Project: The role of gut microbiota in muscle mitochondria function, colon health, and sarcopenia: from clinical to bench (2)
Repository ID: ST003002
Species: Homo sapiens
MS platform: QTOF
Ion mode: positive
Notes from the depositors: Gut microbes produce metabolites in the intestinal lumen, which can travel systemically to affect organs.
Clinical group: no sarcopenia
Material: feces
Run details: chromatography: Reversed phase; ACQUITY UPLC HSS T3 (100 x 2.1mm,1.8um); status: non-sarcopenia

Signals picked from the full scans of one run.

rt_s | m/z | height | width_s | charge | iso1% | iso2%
339 | 265.2 | 9.4e2 | 10 | - | - | -
339 | 369.2 | 5.4e2 | 2 | - | - | -
339 | 318.2 | 5.2e2 | 17 | - | - | -
339 | 396.3 | 3.5e2 | 2 | - | - | -
340 | 81.1 | 3.9e2 | 6 | - | - | -
340 | 130.2 | 3.3e2 | 7 | - | - | -
340 | 579.4 | 3.8e2 | 8 | - | - | -
340 | 95.1 | 3.7e2 | 5 | - | - | -
340 | 335.2 | 3.6e2 | 11 | - | - | -
341 | 225.2 | 3.3e2 | 5 | - | - | -
341 | 309.2 | 4.9e2 | 11 | - | - | -
341 | 225.2 | 4.2e2 | 7 | - | - | -
341 | 281.2 | 4.2e2 | 27 | - | - | -
341 | 241.1 | 3.5e2 | 15 | - | - | -
341 | 127.1 | 3.1e2 | 4 | - | - | -
342 | 251.2 | 4.1e2 | 5 | - | - | -
342 | 614.3 | 3.6e2 | 2 | - | - | -
342 | 249.1 | 6.7e2 | 41 | - | - | -
343 | 307.2 | 5.9e2 | 23 | - | - | -
343 | 365.3 | 5.5e2 | 3 | - | - | -
343 | 241.2 | 3.6e2 | 4 | - | - | -
344 | 295.2 | 5.4e2 | 8 | - | - | -
344 | 81.1 | 3.5e2 | 5 | - | - | -
344 | 204.1 | 1.0e3 | 3 | - | - | -
344 | 95.1 | 3.5e2 | 9 | - | - | -
345 | 205.1 | 4.3e2 | 5 | - | - | -
346 | 361.3 | 7.8e2 | 4 | - | - | -
346 | 187.1 | 3.6e2 | 12 | - | - | -
346 | 83.0 | 2.9e2 | 6 | - | - | -
346 | 92.0 | 3.9e2 | 2 | - | - | -
346 | 184.0 | 3.7e2 | 2 | - | - | -
348 | 251.2 | 3.7e2 | 10 | - | - | -
348 | 227.2 | 7.8e2 | 31 | - | - | -
349 | 309.2 | 5.5e2 | 7 | - | - | -
349 | 81.0 | 3.7e2 | 9 | - | - | -
349 | 235.1 | 3.3e2 | 8 | - | - | -
350 | 382.2 | 9.0e2 | 3 | - | - | -
350 | 299.1 | 8.0e2 | 3 | - | - | -
350 | 209.2 | 7.6e2 | 44 | - | - | -
350 | 295.2 | 5.6e2 | 4 | - | - | -
351 | 321.1 | 5.1e2 | 4 | - | - | -
351 | 316.2 | 4.8e2 | 2 | - | - | -
351 | 337.1 | 3.9e2 | 2 | - | - | -
351 | 265.2 | 9.2e2 | 5 | - | - | -
351 | 459.2 | 6.4e2 | 2 | - | - | -
352 | 349.2 | 5.1e2 | 143 | - | - | -
352 | 283.2 | 5.0e2 | 45 | - | - | -
352 | 353.2 | 3.9e2 | 8 | - | - | -
352 | 127.1 | 3.1e2 | 5 | - | - | -
353 | 231.2 | 6.3e2 | 2 | - | - | -
353 | 249.2 | 5.6e2 | 2 | - | - | -
353 | 81.1 | 4.1e2 | 12 | - | - | -
353 | 247.2 | 3.0e2 | 7 | - | - | -
354 | 305.2 | 7.2e2 | 51 | - | - | -
354 | 241.1 | 3.6e2 | 6 | - | - | -
354 | 309.2 | 5.3e2 | 11 | - | - | -
354 | 341.2 | 3.4e2 | 21 | - | - | -
355 | 108.0 | 3.9e2 | 11 | - | - | -
355 | 225.2 | 3.8e2 | 10 | - | - | -
355 | 265.2 | 1.0e3 | 3 | - | - | -
355 | 253.2 | 3.2e2 | 6 | - | - | -
356 | 95.1 | 3.8e2 | 5 | - | - | -
356 | 295.2 | 8.5e2 | 6 | - | - | -
356 | 213.1 | 4.9e2 | 7 | - | - | -
357 | 241.1 | 4.1e2 | 3 | - | - | -
357 | 321.2 | 2.5e2 | 3 | - | - | -
359 | 314.7 | 1.8e3 | 5 | - | - | -
359 | 339.1 | 1.6e3 | 4 | - | - | -
359 | 315.2 | 6.9e2 | 4 | - | - | -
359 | 325.2 | 1.0e3 | 5 | - | - | -
359 | 249.2 | 5.1e2 | 3 | - | - | -
359 | 283.2 | 3.7e2 | 6 | - | - | -
360 | 225.2 | 3.6e2 | 3 | - | - | -
361 | 361.2 | 7.5e2 | 2 | - | - | -
361 | 241.2 | 4.1e2 | 5 | - | - | -
361 | 195.1 | 3.7e2 | 5 | - | - | -
361 | 303.2 | 2.8e2 | 2 | - | - | -
362 | 295.2 | 7.9e2 | 6 | - | - | -
362 | 225.2 | 4.4e2 | 4 | - | - | -
363 | 397.2 | 5.9e2 | 3 | - | - | -
363 | 276.2 | 4.8e2 | 2 | - | - | -
363 | 381.3 | 1.3e3 | 7 | 1 | 23 | -
363 | 275.2 | 6.3e2 | 2 | - | - | -
363 | 297.2 | 5.5e2 | 2 | - | - | -
363 | 253.1 | 3.1e2 | 3 | - | - | -
364 | 277.2 | 1.2e3 | 3 | - | - | -
364 | 269.1 | 5.4e2 | 4 | - | - | -
364 | 363.2 | 3.8e2 | 2 | - | - | -
364 | 367.2 | 3.4e2 | 10 | - | - | -
364 | 81.1 | 3.1e2 | 4 | - | - | -
365 | 295.2 | 9.3e2 | 2 | - | - | -
365 | 365.2 | 5.7e2 | 82 | - | - | -
365 | 239.2 | 3.3e2 | 9 | - | - | -
365 | 529.9 | 3.2e2 | 13 | - | - | -
366 | 241.1 | 4.2e2 | 6 | - | - | -
366 | 341.2 | 3.6e2 | 12 | - | - | -
366 | 95.1 | 3.5e2 | 4 | - | - | -
366 | 385.2 | 5.9e2 | 10 | - | - | -
366 | 225.2 | 3.6e2 | 5 | - | - | -
367 | 295.2 | 1.3e3 | 3 | - | - | -
367 | 247.2 | 1.1e3 | 3 | - | - | -
367 | 265.2 | 8.3e2 | 16 | - | - | -
367 | 489.2 | 5.7e2 | 2 | - | - | -
367 | 107.1 | 3.6e2 | 19 | - | - | -
367 | 223.2 | 5.4e2 | 81 | - | - | -
367 | 269.2 | 4.0e2 | 2 | - | - | -
367 | 300.2 | 3.4e2 | 6 | - | - | -
368 | 283.2 | 4.1e2 | 8 | - | - | -
368 | 81.1 | 3.8e2 | 2 | - | - | -
368 | 363.2 | 4.9e2 | 2 | - | - | -
368 | 293.2 | 3.4e2 | 19 | - | - | -
369 | 481.1 | 5.1e2 | 2 | - | - | -
369 | 241.2 | 4.3e2 | 11 | - | - | -
369 | 108.0 | 3.3e2 | 5 | - | - | -
369 | 281.2 | 2.8e2 | 4 | - | - | -
369 | 302.2 | 1.5e3 | 3 | - | - | -
369 | 346.3 | 3.1e2 | 6 | - | - | -
370 | 298.1 | 3.3e2 | 2 | - | - | -
371 | 355.2 | 1.6e3 | 4 | 1 | 24 | -
371 | 333.3 | 4.3e2 | 3 | - | - | -
371 | 279.2 | 2.7e2 | 2 | - | - | -
372 | 412.3 | 6.0e2 | 3 | - | - | -
372 | 323.2 | 8.5e2 | 56 | - | - | -
373 | 222.2 | 1.3e3 | 6 | - | - | -
373 | 306.1 | 4.4e2 | 3 | - | - | -
373 | 287.1 | 3.6e2 | 4 | - | - | -
374 | 145.1 | 5.0e2 | 7 | - | - | -
374 | 130.2 | 3.6e2 | 31 | - | - | -
375 | 461.3 | 1.4e3 | 3 | 1 | 39 | -
375 | 483.2 | 6.9e2 | 3 | - | - | -
375 | 324.2 | 5.4e2 | 2 | - | - | -
375 | 478.3 | 4.7e2 | 2 | - | - | -
375 | 293.2 | 3.9e2 | 16 | - | - | -
375 | 318.2 | 5.5e2 | 40 | - | - | -
376 | 237.2 | 3.4e2 | 2 | - | - | -
380 | 639.2 | 4.0e2 | 2 | - | - | -
380 | 230.2 | 1.4e3 | 4 | - | - | -
381 | 256.3 | 4.9e2 | 6 | - | - | -
381 | 299.2 | 4.5e2 | 2 | - | - | -
381 | 430.3 | 4.0e2 | 7 | - | - | -
382 | 277.2 | 5.2e2 | 3 | - | - | -
382 | 287.1 | 4.5e2 | 3 | - | - | -
383 | 293.2 | 4.7e2 | 8 | - | - | -
383 | 100.0 | 3.1e2 | 4 | - | - | -
384 | 227.2 | 3.2e2 | 6 | - | - | -
384 | 406.4 | 1.7e3 | 3 | - | - | -
384 | 262.2 | 5.1e2 | 2 | - | - | -
385 | 309.2 | 6.2e2 | 13 | - | - | -
386 | 241.2 | 5.0e2 | 5 | - | - | -
386 | 267.2 | 3.0e2 | 5 | - | - | -
387 | 290.3 | 6.5e2 | 4 | - | - | -
387 | 159.0 | 4.3e2 | 40 | - | - | -
387 | 81.0 | 4.7e2 | 6 | - | - | -
388 | 367.2 | 3.3e2 | 6 | - | - | -
388 | 325.2 | 3.0e2 | 6 | - | - | -
389 | 281.2 | 3.5e2 | 11 | - | - | -
389 | 263.2 | 6.3e2 | 39 | - | - | -
390 | 449.1 | 5.5e2 | 2 | - | - | -
390 | 265.2 | 5.0e2 | 44 | - | - | -
390 | 107.1 | 3.4e2 | 4 | - | - | -
391 | 452.3 | 4.2e2 | 4 | - | - | -
391 | 903.5 | 3.7e2 | 3 | - | - | -
391 | 229.1 | 3.4e2 | 40 | - | - | -
392 | 302.2 | 5.9e2 | 5 | - | - | -
392 | 351.2 | 5.9e2 | 16 | - | - | -
392 | 283.2 | 3.4e2 | 11 | - | - | -
392 | 272.3 | 3.4e2 | 2 | - | - | -
392 | 360.2 | 3.2e2 | 12 | - | - | -
393 | 477.3 | 5.0e2 | 4 | - | - | -
393 | 350.1 | 1.3e3 | 4 | - | - | -
393 | 293.2 | 7.4e2 | 6 | - | - | -
393 | 81.1 | 4.7e2 | 8 | - | - | -
393 | 352.1 | 4.2e2 | 3 | - | - | -
393 | 477.8 | 3.3e2 | 2 | - | - | -
394 | 241.2 | 4.3e2 | 3 | - | - | -
395 | 175.1 | 4.9e2 | 8 | - | - | -
395 | 420.2 | 3.4e2 | 3 | - | - | -
396 | 293.2 | 7.5e2 | 6 | - | - | -
396 | 241.1 | 4.5e2 | 4 | - | - | -
396 | 319.3 | 4.3e2 | 2 | - | - | -
397 | 295.2 | 1.1e3 | 38 | - | - | -
397 | 353.2 | 9.9e2 | 14 | - | - | -
397 | 423.3 | 8.1e2 | 2 | - | - | -
397 | 95.1 | 6.9e2 | 13 | - | - | -
397 | 445.3 | 5.5e2 | 2 | - | - | -
397 | 408.1 | 3.7e2 | 4 | - | - | -
397 | 266.2 | 3.5e2 | 5 | - | - | -
398 | 422.1 | 9.2e2 | 3 | - | - | -
398 | 211.2 | 6.4e2 | 10 | - | - | -
398 | 193.2 | 6.1e2 | 11 | - | - | -
398 | 109.1 | 4.1e2 | 14 | - | - | -
398 | 81.1 | 5.0e2 | 7 | - | - | -
398 | 319.3 | 4.3e2 | 11 | - | - | -
399 | 95.1 | 6.9e2 | 4 | - | - | -
399 | 254.2 | 5.3e2 | 5 | - | - | -
399 | 272.3 | 1.0e3 | 3 | - | - | -
399 | 313.2 | 4.9e2 | 14 | - | - | -
399 | 279.1 | 4.3e2 | 7 | - | - | -
400 | 241.1 | 3.5e2 | 4 | - | - | -
401 | 158.2 | 6.9e2 | 4 | - | - | -
